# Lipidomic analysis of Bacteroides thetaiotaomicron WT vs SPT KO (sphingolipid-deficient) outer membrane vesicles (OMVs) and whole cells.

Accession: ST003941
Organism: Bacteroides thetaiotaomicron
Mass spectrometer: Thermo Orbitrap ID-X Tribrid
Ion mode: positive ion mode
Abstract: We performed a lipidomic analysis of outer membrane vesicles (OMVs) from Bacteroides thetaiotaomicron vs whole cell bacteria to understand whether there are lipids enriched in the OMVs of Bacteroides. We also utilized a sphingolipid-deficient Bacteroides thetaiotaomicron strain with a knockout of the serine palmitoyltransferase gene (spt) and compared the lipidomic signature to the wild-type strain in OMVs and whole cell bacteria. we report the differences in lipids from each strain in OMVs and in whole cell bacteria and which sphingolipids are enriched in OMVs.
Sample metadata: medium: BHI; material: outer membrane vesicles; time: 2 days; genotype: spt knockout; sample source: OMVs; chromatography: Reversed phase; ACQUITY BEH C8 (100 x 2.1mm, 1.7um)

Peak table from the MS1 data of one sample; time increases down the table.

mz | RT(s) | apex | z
579.535 | 581 | 2.2e5 | 1
971.768 | 582 | 5.3e4 | -
473.433 | 582 | 8.9e4 | 1
787.669 | 583 | 1.0e5 | 1
969.206 | 584 | 1.2e5 | 3
714.624 | 584 | 1.7e5 | 1
654.567 | 585 | 6.0e4 | 1
599.447 | 586 | 5.8e4 | -
998.289 | 587 | 2.0e5 | 1
603.532 | 588 | 7.1e4 | 1
959.202 | 588 | 6.6e4 | 3
605.550 | 588 | 8.5e4 | 1
561.485 | 588 | 5.3e4 | 1
629.596 | 588 | 2.3e5 | 1
624.236 | 588 | 9.2e4 | 1
732.648 | 589 | 1.1e5 | 1
706.632 | 589 | 5.2e4 | 1
644.595 | 590 | 1.3e5 | 1
640.588 | 590 | 3.4e5 | 1
621.629 | 590 | 2.5e5 | 1
643.611 | 590 | 8.7e4 | 1
593.551 | 590 | 5.1e4 | -
549.464 | 592 | 2.2e5 | 1
804.264 | 592 | 5.5e4 | -
633.543 | 592 | 4.1e5 | 1
628.588 | 592 | 1.5e5 | -
697.598 | 592 | 5.3e4 | 1
670.611 | 593 | 1.8e5 | 1
648.629 | 593 | 5.9e4 | 1
629.548 | 594 | 7.8e4 | 1
487.449 | 595 | 8.1e4 | 1
971.201 | 596 | 1.3e5 | 3
969.549 | 596 | 1.1e5 | 3
801.685 | 596 | 8.0e4 | 1
976.523 | 596 | 5.8e4 | 3
1445.808 | 596 | 5.3e4 | -
749.449 | 598 | 1.1e5 | 1
631.404 | 599 | 1.5e5 | -
690.637 | 599 | 1.1e5 | 1
668.656 | 599 | 5.1e4 | 1
632.406 | 600 | 7.0e4 | 1
679.683 | 600 | 7.4e4 | -
609.422 | 600 | 5.5e4 | -
668.583 | 601 | 3.1e5 | 1
673.538 | 601 | 2.9e5 | 1
658.611 | 601 | 8.2e4 | 1
716.653 | 601 | 9.8e4 | 1
656.583 | 602 | 2.1e5 | 1
661.538 | 602 | 1.5e5 | 1
563.480 | 602 | 6.7e4 | 1
848.272 | 603 | 1.2e5 | 1
938.286 | 603 | 7.3e4 | 1
607.566 | 603 | 1.8e5 | 1
642.603 | 604 | 1.2e5 | -
815.701 | 607 | 8.7e4 | 1
682.598 | 608 | 1.5e5 | 1
687.554 | 608 | 1.3e5 | 1
760.679 | 608 | 6.7e4 | 1
501.464 | 608 | 1.7e5 | 1
479.482 | 608 | 8.2e4 | 1
534.326 | 609 | 9.0e4 | 2
1067.645 | 609 | 7.6e4 | 1
647.381 | 609 | 6.2e4 | 1
704.653 | 610 | 8.0e4 | 1
631.564 | 610 | 5.2e4 | -
712.682 | 611 | 6.5e4 | 1
734.664 | 611 | 1.4e5 | 1
1072.308 | 611 | 1.3e5 | -
1073.309 | 612 | 1.6e5 | 1
584.562 | 612 | 1.2e5 | 1
635.645 | 612 | 7.6e4 | 1
672.627 | 612 | 2.1e5 | 1
589.517 | 612 | 1.7e5 | 1
650.645 | 612 | 8.3e4 | 1
1089.789 | 614 | 1.4e5 | 1
527.480 | 615 | 2.4e5 | 1
505.498 | 615 | 1.6e5 | 1
522.525 | 615 | 1.2e5 | 1
515.480 | 619 | 2.1e5 | 1
493.498 | 619 | 1.0e5 | -
1260.966 | 619 | 8.5e4 | -
1259.955 | 619 | 5.0e4 | -
1261.970 | 620 | 6.1e4 | 1
744.684 | 620 | 5.1e4 | -
696.687 | 621 | 3.0e5 | 1
553.496 | 621 | 1.3e5 | 1
698.255 | 621 | 1.1e5 | 1
548.540 | 621 | 1.0e5 | 1
531.514 | 621 | 7.4e4 | 1
701.569 | 622 | 1.2e5 | 1
671.642 | 622 | 1.1e5 | 1
649.661 | 623 | 3.1e5 | 1
696.614 | 623 | 1.4e5 | 1
749.548 | 623 | 9.3e4 | 1
744.593 | 623 | 6.8e4 | 1
689.569 | 624 | 8.2e4 | 1
684.614 | 624 | 1.0e5 | 1
788.895 | 624 | 1.5e5 | 1
536.540 | 626 | 8.1e4 | -
541.496 | 626 | 1.8e5 | 1
519.514 | 626 | 1.0e5 | -
715.585 | 626 | 5.1e4 | 1
1272.968 | 627 | 7.6e4 | 1
710.630 | 627 | 5.1e4 | 1
1274.982 | 629 | 1.1e5 | 1
1012.304 | 629 | 5.9e4 | 1
922.291 | 630 | 1.1e5 | 1
762.695 | 630 | 1.0e5 | 1
1258.953 | 630 | 5.3e4 | -
529.496 | 633 | 3.2e5 | 1
791.496 | 633 | 1.9e5 | -
524.540 | 633 | 5.8e4 | 1
507.514 | 633 | 1.5e5 | 1
402.853 | 634 | 8.0e4 | -
793.496 | 634 | 5.2e4 | 1
617.548 | 634 | 1.4e5 | 1
612.593 | 634 | 1.1e5 | 1
786.541 | 634 | 5.6e4 | 1
1146.326 | 634 | 1.3e5 | 1
792.498 | 635 | 1.3e5 | -
614.814 | 636 | 5.1e4 | 1
1286.984 | 637 | 6.0e4 | -
717.601 | 638 | 7.7e4 | 1
712.645 | 638 | 6.9e4 | 1
232.928 | 638 | 5.4e4 | -
1288.997 | 638 | 8.6e4 | 1
746.700 | 639 | 1.5e5 | 1
724.718 | 639 | 7.3e4 | 1
702.674 | 639 | 5.1e4 | 1
731.438 | 641 | 5.6e4 | -
726.483 | 641 | 5.2e4 | 1
690.429 | 641 | 1.3e5 | 1
755.616 | 641 | 7.6e4 | 1
882.722 | 641 | 5.5e4 | 1
689.428 | 642 | 2.2e5 | -
667.446 | 642 | 8.7e4 | -
750.661 | 642 | 7.0e4 | 1
581.527 | 643 | 1.6e5 | 1
576.572 | 643 | 1.2e5 | 1
559.545 | 643 | 5.4e4 | -
543.511 | 644 | 2.1e5 | 1
521.529 | 644 | 1.2e5 | 1
738.661 | 644 | 1.4e5 | 1
726.661 | 644 | 5.7e4 | -
743.616 | 645 | 1.5e5 | 1
677.692 | 645 | 7.3e4 | 1
538.556 | 645 | 5.4e4 | -
731.616 | 646 | 5.3e4 | 1
564.572 | 647 | 1.3e5 | -
569.527 | 648 | 2.2e5 | 1
547.545 | 648 | 1.1e5 | 1
805.512 | 648 | 7.2e4 | -
531.512 | 648 | 6.8e4 | -
864.700 | 649 | 5.2e4 | -
781.632 | 650 | 5.9e4 | 1
772.274 | 651 | 1.0e5 | 1
820.795 | 651 | 6.1e4 | -
769.632 | 652 | 2.2e5 | 1
896.737 | 652 | 5.7e4 | 1
764.677 | 652 | 2.1e5 | 1
819.791 | 653 | 9.0e4 | -
757.632 | 653 | 2.2e5 | 1
752.677 | 653 | 1.8e5 | 1
1086.323 | 653 | 6.2e4 | 1
996.310 | 654 | 9.4e4 | 1
638.309 | 655 | 5.3e4 | -
741.680 | 656 | 7.4e4 | -
557.527 | 656 | 3.6e5 | 1
535.545 | 656 | 1.9e5 | 1
1220.345 | 656 | 1.1e5 | 1
658.650 | 656 | 5.4e4 | -
745.632 | 657 | 1.7e5 | 1
740.677 | 657 | 1.3e5 | -
331.340 | 657 | 1.2e5 | -
552.572 | 657 | 8.7e4 | 1
357.356 | 658 | 5.8e4 | -
774.731 | 659 | 6.6e4 | -
795.648 | 660 | 1.7e5 | 1
578.587 | 660 | 2.7e5 | 1
561.561 | 660 | 1.9e5 | 1
790.692 | 660 | 1.5e5 | 1
783.648 | 662 | 3.6e5 | 1
778.692 | 662 | 3.1e5 | 1
356.352 | 662 | 2.3e5 | -
759.648 | 665 | 3.0e5 | 1
754.692 | 665 | 2.2e5 | 1
604.603 | 665 | 8.2e4 | 1
609.558 | 666 | 9.1e4 | 1
566.587 | 666 | 8.5e4 | 1
571.543 | 666 | 2.4e5 | 1
549.561 | 666 | 1.5e5 | 1
425.215 | 667 | 1.3e5 | -
804.708 | 668 | 1.9e5 | 1
809.663 | 669 | 1.9e5 | 1
458.348 | 670 | 1.8e5 | -
597.558 | 670 | 1.3e5 | 1
592.603 | 670 | 1.1e5 | -
502.374 | 670 | 1.1e5 | 1
403.233 | 670 | 7.4e4 | -
847.823 | 670 | 1.5e5 | 1
869.805 | 670 | 5.2e4 | -
915.686 | 671 | 6.3e4 | 1
414.322 | 671 | 1.2e5 | -
546.400 | 671 | 6.8e4 | -
702.784 | 671 | 6.1e4 | -
397.295 | 671 | 5.8e4 | -
575.576 | 671 | 5.6e4 | -
838.758 | 672 | 5.2e4 | -
731.475 | 673 | 3.8e5 | 1
709.493 | 673 | 1.4e5 | 1
466.374 | 673 | 5.3e4 | -
723.509 | 673 | 6.8e4 | 1
485.857 | 673 | 5.4e4 | -
726.520 | 673 | 5.2e4 | -
262.923 | 674 | 9.9e4 | -
564.827 | 674 | 9.2e4 | -
768.530 | 674 | 9.6e4 | -
459.351 | 674 | 5.1e4 | -
370.295 | 675 | 8.5e4 | -
434.869 | 675 | 6.9e4 | -
773.485 | 676 | 1.3e5 | 1
769.532 | 676 | 6.7e4 | 1
1161.342 | 676 | 7.2e4 | 1
1026.320 | 676 | 6.3e4 | 1
1294.364 | 676 | 1.0e5 | 1
1202.926 | 676 | 7.2e4 | 1
1160.342 | 676 | 6.0e4 | -
590.426 | 676 | 5.7e4 | -
563.576 | 677 | 9.1e4 | -
360.865 | 677 | 1.1e5 | -
1071.330 | 678 | 8.9e4 | 1
903.727 | 678 | 5.4e4 | 1
1070.328 | 678 | 6.5e4 | -
846.293 | 678 | 8.8e4 | 1
580.603 | 678 | 8.7e4 | 1
769.647 | 678 | 5.5e4 | -
585.558 | 679 | 1.7e5 | 1
528.856 | 679 | 6.1e4 | -
617.527 | 680 | 9.0e4 | 1
226.952 | 680 | 9.8e4 | -
694.785 | 680 | 7.9e4 | -
827.653 | 680 | 7.0e4 | 1
611.574 | 681 | 2.5e5 | 1
606.619 | 681 | 2.1e5 | 1
589.592 | 681 | 1.3e5 | -
496.839 | 681 | 1.2e5 | -
815.653 | 681 | 6.8e4 | 1
1217.987 | 681 | 5.3e4 | 1
896.792 | 682 | 8.7e4 | 1
578.843 | 682 | 5.5e4 | 1
864.537 | 682 | 6.9e4 | -
475.297 | 682 | 6.2e4 | -
901.747 | 683 | 3.8e5 | 1
769.648 | 684 | 6.0e4 | 1
863.535 | 685 | 1.1e5 | -
756.755 | 685 | 8.6e4 | -
789.688 | 685 | 2.4e5 | 1
784.732 | 685 | 2.0e5 | 1
844.740 | 685 | 7.3e4 | 1
232.928 | 686 | 5.4e4 | -
672.829 | 686 | 5.2e4 | -
837.695 | 686 | 3.9e5 | 1
832.740 | 686 | 3.8e5 | 1
901.726 | 687 | 1.2e5 | 1
896.771 | 687 | 1.0e5 | 1
849.695 | 687 | 9.3e4 | 1
392.881 | 687 | 1.9e5 | -
599.574 | 687 | 1.4e5 | -
842.672 | 687 | 5.4e4 | -
539.829 | 687 | 5.1e4 | -
875.854 | 688 | 7.7e4 | 1
577.592 | 688 | 9.0e4 | 1
594.619 | 688 | 7.0e4 | 1
628.450 | 688 | 9.6e4 | 2
841.669 | 689 | 8.4e4 | -
762.773 | 689 | 7.1e4 | -
600.577 | 689 | 6.6e4 | -
1254.889 | 689 | 5.6e4 | 1
232.928 | 689 | 5.4e4 | -
1244.003 | 689 | 5.2e4 | 1
1217.945 | 690 | 1.8e5 | 1
626.797 | 690 | 1.1e5 | -
829.669 | 690 | 9.0e4 | 1
620.634 | 690 | 6.5e4 | -
631.543 | 690 | 5.4e4 | -
627.948 | 690 | 1.2e5 | -
625.589 | 691 | 6.7e4 | 1
646.922 | 691 | 6.3e4 | 2
1216.942 | 692 | 2.7e5 | -
824.743 | 692 | 7.1e4 | -
1238.924 | 692 | 5.7e4 | -
817.668 | 692 | 5.5e4 | 1
764.692 | 693 | 7.8e4 | 1
232.928 | 693 | 6.6e4 | -
769.647 | 693 | 5.3e4 | -
877.726 | 694 | 1.6e5 | 1
863.711 | 694 | 7.2e4 | -
426.856 | 694 | 6.1e4 | -
872.771 | 694 | 1.3e5 | 1
770.771 | 694 | 6.0e4 | -
669.788 | 695 | 5.3e4 | -
1368.382 | 695 | 9.3e4 | 1
620.780 | 695 | 7.7e4 | -
558.810 | 695 | 1.3e5 | -
897.676 | 696 | 6.0e4 | 1
855.684 | 696 | 6.6e4 | -
619.542 | 697 | 5.8e4 | -
858.740 | 697 | 5.1e4 | -
1234.361 | 697 | 6.0e4 | -
842.721 | 698 | 5.4e4 | -
688.768 | 698 | 8.6e4 | -
232.928 | 698 | 7.6e4 | -
825.764 | 698 | 5.6e4 | -
898.786 | 699 | 2.5e5 | 1
903.742 | 699 | 2.8e5 | 1
1144.347 | 699 | 7.1e4 | 1
924.823 | 699 | 2.0e5 | 1
613.590 | 699 | 1.3e5 | 1
843.684 | 699 | 9.7e4 | 1
608.634 | 699 | 7.9e4 | -
1246.019 | 699 | 6.2e4 | 1
1101.340 | 699 | 5.2e4 | 1
591.608 | 700 | 6.6e4 | -
813.764 | 700 | 5.2e4 | -
645.558 | 701 | 4.0e5 | 1
369.352 | 701 | 2.2e5 | 1
533.812 | 701 | 5.6e4 | -
1201.895 | 701 | 5.4e4 | 1
639.605 | 701 | 6.9e4 | -
634.650 | 701 | 6.4e4 | -
912.713 | 702 | 5.5e4 | -
919.657 | 702 | 7.0e4 | -
865.726 | 703 | 2.9e5 | 1
860.770 | 703 | 2.4e5 | 1
1290.886 | 703 | 6.0e4 | -
920.312 | 703 | 8.1e4 | -
921.312 | 703 | 7.9e4 | 1
232.928 | 703 | 6.8e4 | -
554.855 | 703 | 5.2e4 | -
653.930 | 704 | 1.9e5 | 2
232.928 | 704 | 7.7e4 | -
634.956 | 705 | 3.8e5 | 2
1268.905 | 705 | 1.5e5 | 1
1252.939 | 706 | 1.6e5 | 1
869.700 | 706 | 6.6e4 | 1
427.282 | 706 | 5.8e4 | -
666.619 | 706 | 7.6e4 | 1
671.574 | 706 | 1.7e5 | 1
1233.967 | 706 | 8.4e4 | -
1291.890 | 707 | 5.2e4 | -
232.928 | 707 | 9.2e4 | -
654.933 | 707 | 6.0e4 | -
895.716 | 707 | 5.4e4 | -
891.742 | 708 | 5.1e4 | -
857.700 | 708 | 6.3e4 | -
627.605 | 708 | 6.2e4 | -
622.650 | 708 | 5.6e4 | -
845.700 | 710 | 8.7e4 | 1
1256.974 | 710 | 5.7e4 | 1
1248.035 | 710 | 5.7e4 | 1
232.928 | 711 | 7.0e4 | -
659.574 | 711 | 6.3e4 | 1
573.828 | 711 | 5.4e4 | -
900.802 | 712 | 3.4e5 | 1
918.728 | 712 | 5.9e4 | -
514.899 | 712 | 5.5e4 | -
862.786 | 713 | 3.8e5 | 1
905.582 | 713 | 1.1e5 | 1
706.827 | 713 | 5.4e4 | -
1443.403 | 714 | 6.9e4 | 1
871.715 | 716 | 6.9e4 | -
952.854 | 716 | 2.0e5 | 1
232.928 | 716 | 8.6e4 | -
600.818 | 716 | 5.1e4 | -
859.606 | 716 | 1.5e5 | -
1215.910 | 716 | 9.8e4 | -
1264.448 | 717 | 6.7e4 | -
726.418 | 717 | 7.6e4 | -
912.713 | 717 | 5.4e4 | -
712.917 | 718 | 6.2e4 | -
1266.955 | 718 | 3.6e5 | -
1247.983 | 718 | 1.6e5 | -
647.574 | 718 | 8.4e4 | 1
232.928 | 718 | 6.8e4 | -
780.904 | 718 | 6.1e4 | -
1366.872 | 718 | 5.4e4 | -
1216.913 | 718 | 7.1e4 | -
660.937 | 719 | 3.7e5 | -
1282.920 | 719 | 2.9e5 | 1
642.967 | 719 | 2.5e5 | -
893.757 | 719 | 9.7e4 | -
793.904 | 719 | 6.9e4 | -
814.898 | 719 | 5.4e4 | -
1288.937 | 719 | 5.2e4 | 1
1304.902 | 719 | 9.2e4 | -
838.786 | 720 | 4.0e5 | 1
888.802 | 720 | 1.2e5 | 1
919.658 | 720 | 1.0e5 | 1
1264.950 | 720 | 6.6e4 | -
1232.935 | 720 | 5.2e4 | -
